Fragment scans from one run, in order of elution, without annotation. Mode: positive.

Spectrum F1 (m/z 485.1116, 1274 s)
468.3931 ... 11
467.4908 ... 100
466.4557 ... 31
441.2714 ... 9
439.3870 ... 9
425.3640 ... 9
424.4015 ... 12
423.4430 ... 11
421.4225 ... 11
411.4234 ... 9
400.2787 ... 15
397.4392 ... 10
355.2976 ... 11
351.3213 ... 18
307.2746 ... 12
244.2791 ... 18
243.2766 ... 65
242.1677 ... 58
133.0653 ... 28
106.0976 ... 14
105.0275 ... 48
104.0483 ... 72

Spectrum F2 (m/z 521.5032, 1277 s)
504.4915 ... 4
503.4402 ... 3
280.2077 ... 100
263.1888 ... 13
245.1937 ... 5
242.1729 ... 13

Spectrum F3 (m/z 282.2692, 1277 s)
265.1991 ... 100
264.1971 ... 24
247.1838 ... 41
246.1956 ... 12
245.2446 ... 4
185.0873 ... 2
166.0873 ... 2

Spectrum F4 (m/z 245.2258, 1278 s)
218.2347 ... 25
204.1284 ... 40
203.1961 ... 18
190.1182 ... 86
189.0875 ... 43
176.1011 ... 100
175.0744 ... 95
164.0647 ... 45
163.0816 ... 55
162.0908 ... 72
161.0592 ... 74
150.0326 ... 40
149.0506 ... 40
148.0407 ... 47
147.0761 ... 48
134.9797 ... 20
134.0291 ... 33
132.9966 ... 37
123.0436 ... 19
122.0193 ... 19
121.0280 ... 34
109.0670 ... 18

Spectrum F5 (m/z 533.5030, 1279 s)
525.0393 ... 3
516.5350 ... 7
515.5801 ... 5
474.3526 ... 5
473.4372 ... 4
280.2388 ... 100
263.2378 ... 15
254.2092 ... 59
245.2598 ... 7

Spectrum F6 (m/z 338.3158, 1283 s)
321.2813 ... 57
320.3038 ... 100
303.2935 ... 25
296.2999 ... 8
284.2669 ... 9
283.3513 ... 18
282.2968 ... 23
278.2598 ... 34
268.2748 ... 14
256.2712 ... 18
254.2589 ... 8
242.1125 ... 11
240.1493 ... 18
232.9600 ... 7
229.8454 ... 9
226.1146 ... 36
214.1847 ... 16
212.1387 ... 12
210.2119 ... 14
125.0198 ... 9
109.1359 ... 7
93.1092 ... 10

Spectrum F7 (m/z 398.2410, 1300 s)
381.3913 ... 42
380.3801 ... 100
376.2145 ... 10
362.4118 ... 17
357.2163 ... 5
353.2985 ... 7
344.3183 ... 5
341.1721 ... 6
338.3095 ... 30
325.3413 ... 6
324.3224 ... 12
319.2459 ... 5
312.3376 ... 5
310.2433 ... 11
309.3034 ... 50
300.3754 ... 21
294.1796 ... 11
255.2242 ... 7
241.2889 ... 5
221.0280 ... 5
195.1443 ... 13
177.2012 ... 6

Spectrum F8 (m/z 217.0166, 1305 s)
199.2053 ... 7
189.2112 ... 7
175.0822 ... 21
173.1835 ... 4
161.0947 ... 46
155.0412 ... 2
147.0568 ... 88
133.0190 ... 100
131.1287 ... 6
118.9982 ... 40
117.0017 ... 5
105.1449 ... 8
85.0404 ... 8
57.0749 ... 6

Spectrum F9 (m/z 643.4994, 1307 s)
643.5078 ... 3
613.5077 ... 2
557.4798 ... 14
532.0359 ... 3
531.4337 ... 100
501.5431 ... 3
489.4811 ... 3
475.4134 ... 6
445.3767 ... 12
378.3960 ... 5

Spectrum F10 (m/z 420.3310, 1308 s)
266.2841 ... 100
171.1378 ... 29

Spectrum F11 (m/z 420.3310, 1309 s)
403.3181 ... 100
401.8981 ... 2
266.2999 ... 34
171.1185 ... 52

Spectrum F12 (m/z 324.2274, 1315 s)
307.3424 ... 19
306.3315 ... 100
294.3508 ... 5
289.3010 ... 6
282.3419 ... 14
280.2141 ... 4
279.1324 ... 8
269.2648 ... 6
268.3225 ... 17
266.3199 ... 10
264.2342 ... 9
226.2282 ... 17
212.2672 ... 20
210.0503 ... 5
198.2339 ... 12
195.2026 ... 5
194.1361 ... 6
184.2308 ... 5
180.1089 ... 4
170.0516 ... 7
165.8257 ... 5
82.0977 ... 4

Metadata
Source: Homo sapiens
Instrument: LTQ Orbitrap Velos
Study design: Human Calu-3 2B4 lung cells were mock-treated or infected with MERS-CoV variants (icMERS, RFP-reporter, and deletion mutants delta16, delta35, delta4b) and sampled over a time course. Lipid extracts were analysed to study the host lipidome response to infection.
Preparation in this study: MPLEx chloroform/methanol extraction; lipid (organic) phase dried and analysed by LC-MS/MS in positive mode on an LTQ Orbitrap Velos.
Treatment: MERS-CoV delta16 mutant infection
Material: Calu-3 2B4 cells
Method: lipidomics, positive mode
Time: 7 hours
Project: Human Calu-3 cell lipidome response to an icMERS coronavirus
